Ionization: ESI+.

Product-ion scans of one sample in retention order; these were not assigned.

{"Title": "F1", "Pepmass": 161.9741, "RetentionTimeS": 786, "data": [[148.961, 1.00], [117.957, 0.33], [117.978, 0.32], [131.975, 0.30], [113.972, 0.28], [151.001, 0.28], [126.967, 0.27], [84.963, 0.26], [138.962, 0.26], [149.987, 0.25], [91.967, 0.24], [101.057, 0.24], [132.965, 0.24], [150.960, 0.24], [140.002, 0.23], [125.976, 0.22], [151.959, 0.21], [152.958, 0.20], [105.979, 0.16], [116.974, 0.13], [93.984, 0.11], [149.173, 0.08]]}

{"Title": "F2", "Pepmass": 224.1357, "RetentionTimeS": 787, "data": [[165.053, 1.00], [91.052, 0.49], [93.070, 0.47], [121.067, 0.31], [132.964, 0.29], [121.061, 0.25], [103.055, 0.21], [166.056, 0.20], [79.055, 0.15], [94.073, 0.14], [119.091, 0.08], [222.149, 0.07], [96.088, 0.07], [155.977, 0.07], [92.064, 0.07], [77.040, 0.06], [179.985, 0.06], [149.022, 0.06], [158.088, 0.06], [121.029, 0.06], [94.054, 0.05], [95.049, 0.05]]}

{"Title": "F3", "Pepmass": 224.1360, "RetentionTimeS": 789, "data": [[165.057, 1.00], [91.054, 0.69], [93.071, 0.26], [121.065, 0.20], [148.961, 0.17], [177.959, 0.14], [159.970, 0.13], [132.967, 0.11], [89.039, 0.11], [116.971, 0.11], [155.970, 0.09], [130.023, 0.08], [118.083, 0.08], [191.147, 0.08], [209.152, 0.08], [102.959, 0.07], [165.948, 0.07], [167.963, 0.07], [81.033, 0.07], [103.073, 0.06], [115.967, 0.06], [119.043, 0.06]]}

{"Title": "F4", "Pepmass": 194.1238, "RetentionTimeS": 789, "data": [[135.043, 1.00], [107.049, 0.37], [133.067, 0.12], [105.070, 0.10], [95.050, 0.08], [95.057, 0.08], [121.030, 0.07], [119.968, 0.06], [170.958, 0.06], [118.041, 0.06], [121.046, 0.06], [122.038, 0.06], [123.084, 0.06], [105.090, 0.05], [192.141, 0.05], [155.018, 0.05], [90.050, 0.05], [149.980, 0.05], [89.042, 0.05], [108.053, 0.05], [119.952, 0.04], [136.138, 0.04]]}

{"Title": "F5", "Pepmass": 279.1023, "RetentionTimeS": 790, "data": [[219.062, 1.00], [95.053, 0.68], [176.989, 0.62], [197.012, 0.60], [227.905, 0.59], [149.023, 0.56], [203.005, 0.50], [153.006, 0.47], [211.023, 0.47], [128.060, 0.46], [168.088, 0.46], [183.035, 0.46], [204.978, 0.42], [153.962, 0.41], [220.911, 0.38], [196.007, 0.37], [230.920, 0.37], [111.043, 0.36], [214.977, 0.36], [129.067, 0.34], [148.053, 0.34], [215.017, 0.34]]}

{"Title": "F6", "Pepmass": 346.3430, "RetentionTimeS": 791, "data": [[328.319, 1.00], [310.311, 0.81], [328.343, 0.25], [292.299, 0.21], [330.326, 0.14], [310.339, 0.13], [329.319, 0.12], [293.302, 0.11], [298.309, 0.11], [329.332, 0.09], [282.315, 0.08], [311.312, 0.08], [282.879, 0.07], [279.904, 0.07], [293.273, 0.07], [328.280, 0.06], [308.902, 0.05], [248.880, 0.05], [280.299, 0.05], [226.887, 0.05], [252.063, 0.05], [178.138, 0.05]]}

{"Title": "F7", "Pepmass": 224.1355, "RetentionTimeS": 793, "data": [[165.056, 1.00], [93.071, 0.45], [91.054, 0.37], [121.065, 0.36], [116.973, 0.13], [190.968, 0.13], [148.963, 0.11], [197.095, 0.11], [105.035, 0.09], [153.998, 0.08], [194.085, 0.08], [155.972, 0.07], [74.937, 0.07], [80.066, 0.07], [140.993, 0.07], [147.854, 0.07], [179.126, 0.07], [222.113, 0.07], [118.066, 0.07], [179.983, 0.06], [93.084, 0.06], [135.979, 0.06]]}

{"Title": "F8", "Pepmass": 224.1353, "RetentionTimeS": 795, "data": [[165.056, 1.00], [93.071, 0.63], [121.066, 0.36], [91.054, 0.28], [163.040, 0.24], [177.951, 0.13], [166.058, 0.13], [187.967, 0.13], [116.974, 0.13], [135.044, 0.13], [161.962, 0.13], [95.048, 0.13], [79.055, 0.12], [148.968, 0.11], [177.052, 0.08], [93.085, 0.08], [178.958, 0.07], [210.101, 0.07], [120.056, 0.07], [80.056, 0.07], [105.034, 0.07], [177.966, 0.07]]}

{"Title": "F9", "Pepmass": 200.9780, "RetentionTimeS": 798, "data": [[132.967, 1.00], [151.984, 0.98], [114.957, 0.47], [133.990, 0.47], [148.963, 0.42], [84.958, 0.40], [179.027, 0.38], [150.985, 0.31], [125.960, 0.30], [114.981, 0.30], [116.000, 0.28], [133.959, 0.27], [153.013, 0.26], [90.947, 0.26], [91.054, 0.26], [131.973, 0.24], [176.999, 0.23], [129.974, 0.22], [136.954, 0.22], [177.052, 0.22], [113.971, 0.21], [155.143, 0.21]]}

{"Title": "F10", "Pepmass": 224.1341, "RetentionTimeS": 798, "data": [[165.055, 1.00], [93.070, 0.97], [121.067, 0.76], [91.054, 0.40], [177.956, 0.32], [132.969, 0.23], [161.971, 0.22], [109.100, 0.20], [163.073, 0.19], [119.045, 0.16], [89.038, 0.15], [132.961, 0.13], [78.045, 0.12], [170.968, 0.12], [175.952, 0.11], [81.070, 0.11], [210.927, 0.11], [122.070, 0.10], [149.023, 0.10], [114.973, 0.10], [155.976, 0.10], [140.949, 0.10]]}

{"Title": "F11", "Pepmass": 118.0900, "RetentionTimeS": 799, "data": [[118.087, 1.00], [105.039, 0.15], [104.017, 0.08], [115.967, 0.07], [106.944, 0.05], [108.014, 0.02]]}

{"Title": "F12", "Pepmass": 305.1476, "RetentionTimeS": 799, "data": [[193.013, 1.00], [211.023, 0.30], [165.019, 0.20], [137.023, 0.13], [194.016, 0.12], [109.029, 0.11], [113.059, 0.10], [81.033, 0.05], [194.032, 0.05], [107.017, 0.04], [238.919, 0.03], [262.892, 0.03], [119.012, 0.03], [212.025, 0.02], [234.039, 0.02], [149.022, 0.02], [192.982, 0.02], [253.055, 0.02], [258.882, 0.02]]}

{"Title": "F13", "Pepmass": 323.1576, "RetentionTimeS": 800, "data": [[193.013, 1.00], [305.138, 0.64], [165.018, 0.38], [211.023, 0.29], [109.029, 0.20], [137.022, 0.19], [306.144, 0.13], [194.016, 0.09], [305.173, 0.07], [149.025, 0.04], [166.022, 0.04], [253.067, 0.03], [234.042, 0.03], [138.027, 0.03], [81.032, 0.03], [212.031, 0.03], [107.009, 0.02], [110.035, 0.02], [113.132, 0.02], [195.018, 0.02]]}

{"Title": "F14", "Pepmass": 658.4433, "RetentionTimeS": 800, "data": [[246.089, 1.00], [202.101, 0.54], [184.093, 0.26], [201.093, 0.22], [143.025, 0.13], [596.425, 0.12], [203.103, 0.09], [377.328, 0.07], [247.094, 0.07], [169.069, 0.07], [184.074, 0.07], [183.084, 0.06], [246.111, 0.06], [614.439, 0.06], [305.136, 0.05], [246.122, 0.04], [597.427, 0.04], [202.134, 0.04], [246.134, 0.04], [323.165, 0.03], [323.155, 0.03], [204.094, 0.03]]}

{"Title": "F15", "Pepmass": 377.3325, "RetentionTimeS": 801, "data": [[142.078, 1.00], [157.103, 0.81], [159.116, 0.62], [140.985, 0.41], [371.098, 0.37], [212.967, 0.35], [276.893, 0.35], [158.104, 0.33], [157.093, 0.31], [195.118, 0.29], [309.039, 0.29], [183.120, 0.27], [229.176, 0.26], [237.885, 0.26], [129.070, 0.25], [253.967, 0.25], [265.178, 0.25], [171.146, 0.24], [230.136, 0.24], [245.184, 0.23], [311.031, 0.23], [225.888, 0.23]]}

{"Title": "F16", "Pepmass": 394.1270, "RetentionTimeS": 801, "data": [[307.051, 1.00], [311.239, 0.91], [269.195, 0.74], [371.098, 0.74], [150.021, 0.63], [125.138, 0.62], [253.905, 0.60], [209.129, 0.58], [251.175, 0.58], [227.880, 0.56], [271.209, 0.56], [307.245, 0.54], [149.027, 0.51], [378.317, 0.51], [141.066, 0.50], [158.107, 0.50], [149.016, 0.47], [224.991, 0.47], [266.924, 0.46], [311.042, 0.46], [194.960, 0.45], [295.327, 0.45]]}

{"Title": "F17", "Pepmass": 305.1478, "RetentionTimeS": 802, "data": [[193.013, 1.00], [211.023, 0.33], [165.018, 0.16], [137.023, 0.14], [109.029, 0.12], [194.016, 0.08], [193.045, 0.05], [81.033, 0.05], [107.012, 0.03], [258.886, 0.02], [225.038, 0.02], [253.069, 0.02]]}

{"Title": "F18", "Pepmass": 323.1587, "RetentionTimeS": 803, "data": [[193.013, 1.00], [305.139, 0.63], [165.018, 0.30], [211.023, 0.27], [109.028, 0.16], [137.023, 0.13], [306.141, 0.13], [194.017, 0.10], [305.169, 0.06], [81.034, 0.06], [166.019, 0.04], [234.036, 0.03], [305.200, 0.03], [253.070, 0.02], [225.038, 0.02]]}

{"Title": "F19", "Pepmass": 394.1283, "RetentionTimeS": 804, "data": [[347.892, 1.00], [142.995, 0.83], [140.071, 0.81], [311.233, 0.80], [83.086, 0.79], [252.944, 0.63], [133.976, 0.61], [330.908, 0.61], [349.216, 0.57], [330.935, 0.51], [356.869, 0.51], [193.024, 0.47], [260.910, 0.47], [350.297, 0.47], [184.127, 0.45], [264.010, 0.45], [214.968, 0.43], [220.882, 0.43], [306.014, 0.43], [370.811, 0.43], [154.136, 0.41], [101.057, 0.40]]}

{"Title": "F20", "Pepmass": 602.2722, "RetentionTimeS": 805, "data": [[584.247, 1.00], [322.016, 0.94], [268.006, 0.88], [269.001, 0.37], [262.937, 0.24], [283.997, 0.23], [184.073, 0.20], [284.016, 0.16], [208.931, 0.15], [246.894, 0.14], [265.999, 0.14], [268.028, 0.13], [598.224, 0.13], [226.939, 0.13], [586.206, 0.13], [315.883, 0.13], [582.279, 0.13], [216.969, 0.12], [586.245, 0.11], [322.052, 0.11], [490.153, 0.10], [140.071, 0.09]]}

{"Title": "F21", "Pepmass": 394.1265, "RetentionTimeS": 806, "data": [[347.906, 1.00], [347.893, 0.89], [377.333, 0.65], [235.899, 0.62], [331.880, 0.60], [370.913, 0.57], [284.889, 0.56], [323.145, 0.49], [373.823, 0.49], [394.124, 0.49], [190.914, 0.48], [344.295, 0.48], [351.835, 0.48], [123.092, 0.43], [372.872, 0.42], [325.825, 0.41], [200.980, 0.40], [150.017, 0.39], [151.107, 0.39], [360.751, 0.39], [105.070, 0.37], [186.983, 0.37]]}

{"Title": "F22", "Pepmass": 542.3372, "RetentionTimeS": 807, "data": [[483.250, 1.00], [146.981, 0.48], [484.247, 0.47], [178.125, 0.46], [483.298, 0.38], [164.989, 0.28], [527.339, 0.27], [184.089, 0.26], [109.105, 0.26], [123.119, 0.26], [231.117, 0.26], [232.091, 0.26], [363.195, 0.26], [419.855, 0.26], [518.908, 0.26], [118.093, 0.25], [303.838, 0.25], [474.132, 0.25], [480.983, 0.25], [304.874, 0.24], [225.888, 0.23], [258.973, 0.23]]}

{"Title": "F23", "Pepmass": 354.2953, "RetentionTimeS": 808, "data": [[103.076, 1.00], [261.218, 0.26], [175.136, 0.15], [163.133, 0.15], [101.096, 0.13], [119.070, 0.12], [243.209, 0.09], [104.080, 0.06], [244.937, 0.05], [131.085, 0.05], [133.102, 0.04], [145.123, 0.04], [220.895, 0.04], [95.088, 0.04], [253.899, 0.04], [244.215, 0.04], [302.897, 0.04], [142.153, 0.03], [148.962, 0.03], [91.036, 0.03], [255.900, 0.03], [91.058, 0.02]]}

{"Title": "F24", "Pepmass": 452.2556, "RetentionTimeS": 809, "data": [[184.075, 1.00], [184.088, 0.31], [392.016, 0.16], [269.174, 0.14], [303.820, 0.11], [382.861, 0.11], [407.034, 0.11], [215.883, 0.11], [186.138, 0.10], [387.340, 0.09], [241.035, 0.09], [241.954, 0.09], [200.107, 0.09], [432.903, 0.09], [225.872, 0.08], [228.028, 0.08], [178.136, 0.08], [201.997, 0.08], [341.053, 0.08], [177.128, 0.08], [200.943, 0.08], [212.921, 0.08]]}

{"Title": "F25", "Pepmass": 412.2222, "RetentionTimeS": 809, "data": [[184.072, 1.00], [269.176, 0.26], [270.178, 0.17], [392.180, 0.14], [107.085, 0.13], [347.885, 0.11], [269.194, 0.10], [375.175, 0.09], [86.094, 0.09], [349.143, 0.08], [359.131, 0.08], [269.159, 0.08], [140.063, 0.07], [83.094, 0.07], [409.828, 0.07], [203.054, 0.06], [365.401, 0.06], [360.807, 0.06], [152.074, 0.06], [174.904, 0.06], [361.845, 0.06], [372.898, 0.06]]}

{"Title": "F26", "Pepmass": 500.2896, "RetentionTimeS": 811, "data": [[457.232, 1.00], [457.243, 0.84], [439.227, 0.28], [458.240, 0.27], [439.212, 0.20], [176.994, 0.15], [348.830, 0.10], [95.085, 0.09], [394.115, 0.08], [164.004, 0.08], [453.766, 0.08], [440.240, 0.07], [235.119, 0.07], [184.066, 0.06], [258.973, 0.06], [337.258, 0.06], [381.870, 0.06], [388.289, 0.06], [435.829, 0.06], [81.069, 0.06], [117.067, 0.06], [186.015, 0.05]]}

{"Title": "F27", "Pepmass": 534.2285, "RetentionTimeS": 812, "data": [[473.157, 1.00], [475.150, 0.24], [474.163, 0.16], [473.184, 0.14], [230.934, 0.09], [471.157, 0.09], [264.955, 0.08], [472.157, 0.08], [291.163, 0.08], [427.765, 0.08], [476.164, 0.08], [231.951, 0.07], [271.983, 0.07], [477.152, 0.07], [513.183, 0.07], [184.068, 0.07], [474.182, 0.06], [214.060, 0.06], [279.005, 0.06], [410.002, 0.05], [243.924, 0.05], [181.040, 0.05]]}

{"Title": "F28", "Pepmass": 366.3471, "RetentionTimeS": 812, "data": [[307.264, 1.00], [308.266, 0.39], [321.735, 0.07], [307.293, 0.07], [84.960, 0.06], [304.933, 0.06], [74.936, 0.06], [165.020, 0.06], [217.887, 0.06], [261.140, 0.06], [329.019, 0.06], [143.059, 0.05], [146.106, 0.05], [163.147, 0.05], [216.923, 0.05], [319.862, 0.05], [220.891, 0.05], [310.799, 0.05], [349.103, 0.05], [229.148, 0.05], [249.000, 0.05], [250.144, 0.05]]}

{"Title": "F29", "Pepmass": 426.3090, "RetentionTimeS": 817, "data": [[328.323, 1.00], [329.326, 0.20], [292.303, 0.15], [369.352, 0.09], [156.091, 0.08], [310.310, 0.08], [341.811, 0.08], [328.301, 0.07], [304.821, 0.07], [313.289, 0.07], [393.242, 0.07], [326.905, 0.07], [289.873, 0.06], [135.061, 0.06], [152.155, 0.06], [348.812, 0.06], [147.001, 0.06], [172.996, 0.06], [296.146, 0.06], [116.984, 0.06], [291.865, 0.06], [377.836, 0.06]]}

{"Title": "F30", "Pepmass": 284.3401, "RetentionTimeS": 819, "data": [[251.914, 1.00], [256.892, 0.67], [261.895, 0.63], [279.908, 0.63], [148.962, 0.56], [249.907, 0.32], [253.908, 0.28], [116.972, 0.25], [281.896, 0.24], [236.879, 0.21], [258.885, 0.21], [238.880, 0.19], [230.899, 0.19], [235.913, 0.18], [228.895, 0.17], [247.966, 0.17], [275.944, 0.17], [115.965, 0.17], [233.897, 0.17], [252.911, 0.16], [226.896, 0.15], [269.922, 0.15]]}

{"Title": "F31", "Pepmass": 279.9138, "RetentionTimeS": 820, "data": [[149.023, 1.00], [219.064, 0.47], [259.891, 0.22], [167.035, 0.22], [231.907, 0.19], [150.036, 0.17], [263.247, 0.17], [153.071, 0.15], [202.049, 0.15], [201.039, 0.15], [258.889, 0.14], [118.083, 0.13], [214.916, 0.12], [134.985, 0.12], [252.892, 0.12], [277.207, 0.11], [121.036, 0.11], [148.989, 0.11], [176.995, 0.11], [243.989, 0.11], [118.968, 0.10], [249.875, 0.10]]}

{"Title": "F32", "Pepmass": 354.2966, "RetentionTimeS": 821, "data": [[103.076, 1.00], [288.882, 0.54], [87.044, 0.18], [101.094, 0.18], [169.882, 0.17], [133.974, 0.15], [286.878, 0.13], [156.050, 0.11], [178.993, 0.11], [251.912, 0.11], [169.981, 0.11], [212.877, 0.11], [310.813, 0.11], [311.893, 0.11], [315.888, 0.11], [168.068, 0.10], [227.058, 0.10], [349.845, 0.10], [136.966, 0.10], [165.087, 0.10], [217.891, 0.10], [250.069, 0.10]]}

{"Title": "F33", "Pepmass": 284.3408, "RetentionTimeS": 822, "data": [[251.911, 1.00], [228.894, 0.73], [256.893, 0.59], [279.909, 0.47], [269.921, 0.40], [233.901, 0.39], [261.895, 0.36], [238.875, 0.32], [235.896, 0.31], [253.907, 0.31], [118.986, 0.29], [116.971, 0.29], [271.918, 0.29], [280.898, 0.29], [238.917, 0.28], [250.929, 0.27], [231.896, 0.24], [238.929, 0.23], [241.855, 0.22], [260.887, 0.21], [263.969, 0.21], [246.905, 0.20]]}

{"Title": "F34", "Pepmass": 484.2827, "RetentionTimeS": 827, "data": [[299.255, 1.00], [300.265, 0.22], [155.009, 0.22], [312.258, 0.18], [379.219, 0.18], [379.237, 0.15], [313.255, 0.14], [466.250, 0.11], [324.903, 0.10], [420.812, 0.10], [344.820, 0.08], [440.771, 0.07], [167.074, 0.07], [209.885, 0.07], [98.983, 0.06], [350.824, 0.06], [88.041, 0.06], [198.130, 0.06], [220.891, 0.06], [223.998, 0.06], [278.820, 0.06], [338.866, 0.06]]}

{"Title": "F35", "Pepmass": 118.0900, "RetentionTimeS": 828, "data": [[97.037, 1.00], [92.952, 0.63], [76.933, 0.38]]}

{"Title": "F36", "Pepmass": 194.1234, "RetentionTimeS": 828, "data": [[135.044, 1.00], [107.050, 0.43], [133.064, 0.34], [105.070, 0.27], [135.056, 0.25], [79.054, 0.12], [149.961, 0.10], [136.046, 0.09], [106.080, 0.08], [113.943, 0.07], [136.094, 0.07], [171.948, 0.07], [83.929, 0.06], [91.057, 0.06], [119.953, 0.05], [131.961, 0.05], [101.940, 0.05], [137.973, 0.05], [134.923, 0.05], [90.006, 0.04], [105.006, 0.04], [132.937, 0.04]]}

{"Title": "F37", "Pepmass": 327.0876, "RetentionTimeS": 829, "data": [[279.908, 1.00], [279.905, 0.86], [152.062, 0.75], [261.896, 0.66], [233.040, 0.29], [230.889, 0.28], [229.100, 0.27], [263.887, 0.23], [153.086, 0.19], [262.901, 0.19], [247.913, 0.18], [169.072, 0.17], [281.907, 0.17], [168.067, 0.17], [233.900, 0.17], [251.048, 0.17], [281.943, 0.17], [282.889, 0.16], [228.096, 0.16], [280.906, 0.16], [210.883, 0.15], [153.071, 0.15]]}

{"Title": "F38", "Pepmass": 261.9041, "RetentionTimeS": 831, "data": [[256.886, 1.00], [251.912, 0.75], [258.886, 0.69], [228.899, 0.47], [227.909, 0.37], [209.894, 0.36], [237.895, 0.36], [118.092, 0.36], [248.902, 0.34], [246.907, 0.33], [249.912, 0.29], [233.900, 0.26], [220.009, 0.25], [253.900, 0.25], [133.976, 0.22], [153.981, 0.22], [214.979, 0.21], [92.050, 0.21], [92.955, 0.21], [158.984, 0.21], [208.013, 0.21], [220.129, 0.21]]}

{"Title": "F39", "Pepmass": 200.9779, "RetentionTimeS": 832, "data": [[133.976, 1.00], [148.964, 0.65], [132.959, 0.58], [132.994, 0.33], [151.972, 0.28], [84.956, 0.27], [135.954, 0.25], [119.977, 0.24], [105.992, 0.22], [113.966, 0.22], [110.097, 0.22], [151.991, 0.22], [175.007, 0.22], [176.987, 0.22], [177.005, 0.21], [185.976, 0.21], [120.948, 0.20], [133.016, 0.20], [177.944, 0.19], [177.960, 0.19], [179.981, 0.19], [194.000, 0.19]]}

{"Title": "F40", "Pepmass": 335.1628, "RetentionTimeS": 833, "data": [[288.883, 1.00], [290.879, 0.86], [288.911, 0.36], [135.972, 0.36], [201.891, 0.34], [333.147, 0.32], [169.881, 0.28], [287.887, 0.26], [219.889, 0.25], [274.010, 0.21], [286.885, 0.21], [258.886, 0.21], [216.078, 0.20], [254.892, 0.19], [289.894, 0.19], [181.022, 0.19], [220.886, 0.19], [250.897, 0.19], [272.977, 0.19], [199.875, 0.18], [215.024, 0.18], [228.891, 0.18]]}

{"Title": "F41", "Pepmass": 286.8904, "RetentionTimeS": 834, "data": [[279.902, 1.00], [256.888, 0.77], [251.912, 0.75], [253.906, 0.73], [228.896, 0.69], [285.330, 0.58], [233.897, 0.50], [263.964, 0.42], [118.966, 0.38], [248.898, 0.38], [252.915, 0.37], [256.946, 0.37], [258.886, 0.36], [284.340, 0.36], [210.886, 0.34], [285.341, 0.33], [269.915, 0.31], [171.081, 0.29], [274.931, 0.28], [218.896, 0.27], [135.975, 0.27], [235.881, 0.26]]}

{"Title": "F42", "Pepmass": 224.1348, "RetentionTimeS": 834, "data": [[165.054, 1.00], [93.071, 0.61], [179.976, 0.28], [121.062, 0.26], [132.962, 0.22], [103.057, 0.20], [91.062, 0.20], [116.978, 0.19], [177.953, 0.18], [91.053, 0.18], [132.965, 0.16], [155.975, 0.14], [119.047, 0.14], [121.081, 0.14], [165.172, 0.13], [166.058, 0.11], [178.121, 0.09], [93.081, 0.09], [119.055, 0.09], [161.973, 0.09], [107.050, 0.08], [171.975, 0.08]]}

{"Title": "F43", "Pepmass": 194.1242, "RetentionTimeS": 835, "data": [[135.044, 1.00], [107.049, 0.60], [133.064, 0.25], [136.048, 0.20], [105.070, 0.13], [90.048, 0.12], [107.063, 0.09], [133.931, 0.09], [158.975, 0.08], [119.056, 0.08], [135.076, 0.08], [103.057, 0.07], [77.040, 0.07], [151.944, 0.07], [192.130, 0.07], [131.069, 0.07], [139.080, 0.07], [105.079, 0.07], [83.088, 0.06], [105.046, 0.06], [182.978, 0.06], [105.862, 0.05]]}

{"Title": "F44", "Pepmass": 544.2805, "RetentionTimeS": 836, "data": [[457.230, 1.00], [208.001, 0.66], [337.272, 0.57], [120.967, 0.41], [176.988, 0.28], [439.226, 0.26], [458.228, 0.25], [478.797, 0.21], [184.071, 0.19], [195.000, 0.18], [174.987, 0.16], [161.125, 0.15], [457.263, 0.15], [458.255, 0.15], [457.294, 0.15], [522.128, 0.14], [231.106, 0.13], [377.259, 0.13], [385.784, 0.13], [463.733, 0.13], [199.135, 0.13], [349.103, 0.13]]}

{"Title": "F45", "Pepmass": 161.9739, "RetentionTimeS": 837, "data": [[148.962, 1.00], [118.968, 0.79], [150.954, 0.35], [103.059, 0.27], [141.983, 0.24], [116.972, 0.23], [115.962, 0.20], [91.054, 0.18], [157.010, 0.18], [107.085, 0.17], [133.971, 0.17], [119.957, 0.17], [149.989, 0.15], [156.958, 0.15], [104.046, 0.14], [84.949, 0.13], [149.018, 0.06]]}

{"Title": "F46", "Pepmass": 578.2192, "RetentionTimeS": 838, "data": [[473.162, 1.00], [475.157, 0.45], [474.167, 0.21], [476.160, 0.09], [294.979, 0.07], [293.979, 0.07], [228.942, 0.06], [473.224, 0.06], [247.951, 0.06], [183.031, 0.06], [184.073, 0.06], [191.037, 0.06], [489.174, 0.05], [292.175, 0.04], [471.170, 0.04], [207.046, 0.04], [199.065, 0.04], [276.979, 0.04], [476.134, 0.04], [322.011, 0.04], [248.951, 0.03], [336.026, 0.03]]}

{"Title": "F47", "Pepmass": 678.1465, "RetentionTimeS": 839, "data": [[573.095, 1.00], [662.097, 0.68], [231.068, 0.51], [660.113, 0.48], [224.127, 0.45], [289.839, 0.45], [446.992, 0.43], [292.860, 0.39], [639.005, 0.39], [642.104, 0.38], [308.856, 0.34], [484.945, 0.34], [575.086, 0.33], [254.946, 0.32], [593.080, 0.31], [321.005, 0.30], [337.269, 0.30], [504.979, 0.30], [535.992, 0.30], [438.264, 0.30], [300.095, 0.29], [368.947, 0.29]]}

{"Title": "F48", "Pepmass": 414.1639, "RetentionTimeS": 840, "data": [[229.143, 1.00], [229.155, 0.59], [309.107, 0.45], [109.101, 0.23], [321.814, 0.20], [155.012, 0.19], [230.146, 0.17], [309.140, 0.15], [385.081, 0.14], [184.065, 0.14], [369.817, 0.13], [346.860, 0.13], [133.980, 0.13], [260.086, 0.13], [378.131, 0.11], [325.811, 0.10], [145.108, 0.10], [229.206, 0.10], [369.892, 0.10], [88.040, 0.09], [209.910, 0.09], [246.014, 0.09]]}

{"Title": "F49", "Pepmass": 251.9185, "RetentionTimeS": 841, "data": [[133.975, 1.00], [115.967, 0.30], [118.968, 0.25], [131.046, 0.25], [229.999, 0.25], [238.076, 0.25], [175.120, 0.24], [179.052, 0.24], [237.179, 0.23], [244.882, 0.23], [136.988, 0.23], [165.067, 0.23], [183.975, 0.22], [209.903, 0.22], [227.917, 0.22], [132.091, 0.21], [189.169, 0.21], [121.964, 0.20], [92.060, 0.20], [119.081, 0.20], [121.062, 0.20], [122.077, 0.20]]}

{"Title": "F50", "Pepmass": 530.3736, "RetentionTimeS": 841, "data": [[250.118, 1.00], [121.076, 0.30], [232.108, 0.26], [251.123, 0.14], [250.150, 0.10], [250.162, 0.08], [232.129, 0.05], [186.100, 0.05], [187.091, 0.04], [130.054, 0.03], [91.057, 0.03], [84.046, 0.03], [233.093, 0.03], [118.091, 0.02], [233.116, 0.02], [233.083, 0.02]]}

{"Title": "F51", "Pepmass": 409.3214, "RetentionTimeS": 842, "data": [[360.808, 1.00], [147.074, 0.65], [358.806, 0.59], [340.819, 0.44], [304.822, 0.41], [364.801, 0.38], [222.886, 0.33], [322.825, 0.33], [344.832, 0.33], [352.823, 0.33], [351.827, 0.32], [307.803, 0.30], [324.186, 0.30], [204.895, 0.29], [218.891, 0.29], [179.091, 0.28], [273.949, 0.28], [90.981, 0.27], [146.977, 0.27], [285.819, 0.27], [319.249, 0.27], [349.833, 0.27]]}

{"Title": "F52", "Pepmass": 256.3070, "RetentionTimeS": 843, "data": [[251.910, 1.00], [233.899, 0.54], [253.908, 0.25], [228.894, 0.23], [246.900, 0.23], [115.963, 0.22], [233.913, 0.19], [147.950, 0.18], [252.915, 0.14], [210.936, 0.14], [233.970, 0.14], [210.920, 0.13], [244.906, 0.13], [92.949, 0.11], [143.006, 0.11], [175.918, 0.11], [93.047, 0.10], [134.001, 0.10], [184.894, 0.10], [233.936, 0.10], [248.916, 0.10], [154.076, 0.09]]}

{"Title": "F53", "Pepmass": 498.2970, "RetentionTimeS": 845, "data": [[313.275, 1.00], [314.278, 0.17], [313.298, 0.13], [95.085, 0.07], [199.135, 0.06], [319.821, 0.05], [404.774, 0.05], [403.823, 0.05], [411.755, 0.05], [384.771, 0.05], [326.274, 0.04], [140.891, 0.04], [201.106, 0.04], [231.143, 0.04], [178.125, 0.03], [239.296, 0.03], [424.170, 0.03], [284.145, 0.03], [491.043, 0.03], [496.332, 0.03], [218.963, 0.03], [228.891, 0.03]]}

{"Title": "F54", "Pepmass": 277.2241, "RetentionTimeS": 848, "data": [[149.027, 1.00], [269.923, 0.94], [183.036, 0.77], [219.055, 0.69], [173.051, 0.62], [213.934, 0.62], [145.021, 0.53], [253.906, 0.49], [254.908, 0.45], [169.950, 0.42], [151.114, 0.40], [92.951, 0.39], [230.892, 0.39], [234.895, 0.39], [271.867, 0.39], [201.039, 0.37], [194.999, 0.35], [195.014, 0.34], [235.892, 0.34], [150.994, 0.33], [220.070, 0.32], [227.905, 0.32]]}

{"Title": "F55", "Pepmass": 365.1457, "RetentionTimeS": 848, "data": [[218.867, 1.00], [320.835, 0.93], [358.825, 0.81], [302.818, 0.76], [130.992, 0.61], [158.971, 0.56], [279.872, 0.56], [157.025, 0.53], [274.857, 0.53], [284.126, 0.53], [310.915, 0.53], [328.233, 0.53], [340.895, 0.53], [319.129, 0.51], [191.011, 0.49], [333.815, 0.49], [176.989, 0.47], [277.878, 0.47], [270.965, 0.46], [295.099, 0.46], [337.022, 0.46], [337.900, 0.46]]}

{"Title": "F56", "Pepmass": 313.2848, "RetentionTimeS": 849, "data": [[251.908, 1.00], [133.974, 0.72], [171.879, 0.44], [288.876, 0.38], [221.909, 0.36], [276.033, 0.34], [137.022, 0.31], [209.874, 0.31], [310.918, 0.30], [218.882, 0.29], [265.016, 0.29], [267.972, 0.29], [192.912, 0.28], [135.972, 0.26], [147.969, 0.26], [148.964, 0.26], [175.997, 0.26], [310.163, 0.26], [125.060, 0.25], [201.069, 0.25], [204.873, 0.24], [207.892, 0.24]]}

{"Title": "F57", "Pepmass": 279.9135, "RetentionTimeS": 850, "data": [[219.058, 1.00], [149.024, 0.48], [253.889, 0.41], [219.044, 0.34], [149.042, 0.25], [220.060, 0.17], [272.919, 0.16], [219.073, 0.14], [91.054, 0.13], [278.228, 0.10], [208.025, 0.10], [192.098, 0.10], [203.019, 0.10], [232.910, 0.10], [129.072, 0.09], [95.005, 0.09], [183.102, 0.09], [171.036, 0.09], [118.966, 0.08], [154.140, 0.08], [173.056, 0.08], [221.030, 0.08]]}

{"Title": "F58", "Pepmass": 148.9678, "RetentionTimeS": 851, "data": [[148.964, 1.00], [132.098, 0.39], [116.971, 0.31], [97.949, 0.18], [139.987, 0.15], [108.905, 0.14], [123.967, 0.14], [134.145, 0.11], [121.025, 0.10], [94.045, 0.09], [121.980, 0.07], [102.054, 0.07], [117.069, 0.07]]}

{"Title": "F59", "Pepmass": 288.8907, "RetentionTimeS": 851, "data": [[253.904, 1.00], [258.887, 0.78], [253.916, 0.73], [240.874, 0.71], [235.898, 0.65], [230.898, 0.64], [150.956, 0.63], [236.893, 0.59], [281.903, 0.59], [273.183, 0.54], [265.889, 0.53], [230.892, 0.52], [267.921, 0.50], [258.910, 0.50], [123.117, 0.46], [238.872, 0.44], [254.912, 0.43], [246.941, 0.41], [223.199, 0.37], [225.885, 0.37], [286.920, 0.36], [123.080, 0.32]]}

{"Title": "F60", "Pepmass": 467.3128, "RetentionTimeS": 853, "data": [[324.838, 1.00], [349.827, 0.77], [370.819, 0.77], [322.827, 0.72], [336.132, 0.67], [155.103, 0.65], [443.986, 0.65], [287.808, 0.60], [241.157, 0.57], [359.856, 0.55], [422.200, 0.55], [123.055, 0.53], [188.994, 0.53], [221.964, 0.53], [329.822, 0.52], [420.979, 0.52], [439.939, 0.52], [447.054, 0.52], [188.021, 0.50], [258.887, 0.50], [273.041, 0.50], [327.294, 0.50]]}
